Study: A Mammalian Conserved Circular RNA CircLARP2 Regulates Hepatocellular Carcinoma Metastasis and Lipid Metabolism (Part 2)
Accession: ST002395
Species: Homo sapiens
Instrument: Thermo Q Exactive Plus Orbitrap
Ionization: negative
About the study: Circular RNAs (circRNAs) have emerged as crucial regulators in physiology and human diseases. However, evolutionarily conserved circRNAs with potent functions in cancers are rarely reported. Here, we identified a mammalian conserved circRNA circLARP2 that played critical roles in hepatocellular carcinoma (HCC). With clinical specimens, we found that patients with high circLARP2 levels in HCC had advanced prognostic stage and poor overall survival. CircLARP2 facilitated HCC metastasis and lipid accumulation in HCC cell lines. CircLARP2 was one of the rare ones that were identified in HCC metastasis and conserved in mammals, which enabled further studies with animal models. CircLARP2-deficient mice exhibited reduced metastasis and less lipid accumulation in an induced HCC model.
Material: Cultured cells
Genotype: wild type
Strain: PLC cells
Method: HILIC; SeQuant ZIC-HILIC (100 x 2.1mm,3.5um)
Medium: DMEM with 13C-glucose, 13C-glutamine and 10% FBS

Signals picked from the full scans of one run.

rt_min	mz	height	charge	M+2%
7.24	199.931	2.6e5	-	-
7.26	389.198	2.3e5	-	-
7.28	359.295	6.8e5	1	-
7.28	361.302	5.5e5	1	-
7.28	363.309	3.2e5	1	-
7.28	223.841	3.1e5	-	-
7.29	102.957	7.1e5	-	-
7.29	532.866	6.3e5	-	-
7.29	249.964	5.1e5	-	-
7.29	215.921	2.6e5	-	-
7.29	410.860	2.4e5	-	-
7.29	454.927	1.8e5	-	-
7.29	308.916	4.4e5	-	-
7.29	342.872	3.5e5	1	-
7.29	313.909	2.6e5	-	-
7.29	294.950	2.4e5	-	-
7.29	136.894	1.9e5	-	-
7.30	240.929	4.5e5	-	-
7.31	312.909	9.8e5	-	-
7.31	220.846	1.7e5	-	-
7.32	470.881	8.4e5	-	-
7.32	318.875	2.5e5	-	-
7.33	104.954	2.8e5	-	-
7.33	388.858	2.3e5	-	-
7.33	600.854	6.0e5	-	-
7.33	324.877	2.7e5	-	-
7.33	657.889	1.9e5	-	-
7.34	674.843	4.4e5	1	-
7.34	521.913	3.5e5	-	-
7.34	670.837	1.9e5	-	-
7.35	118.927	1.8e5	-	-
7.36	482.837	2.8e5	-	-
7.36	602.849	2.3e5	1	-
7.36	346.862	2.0e5	-	-
7.36	333.938	2.1e5	-	-
7.36	414.850	2.0e5	-	-
7.36	250.964	2.0e5	-	-
7.37	538.869	8.3e5	-	-
7.37	266.919	7.8e5	1	-
7.37	317.951	5.1e5	-	-
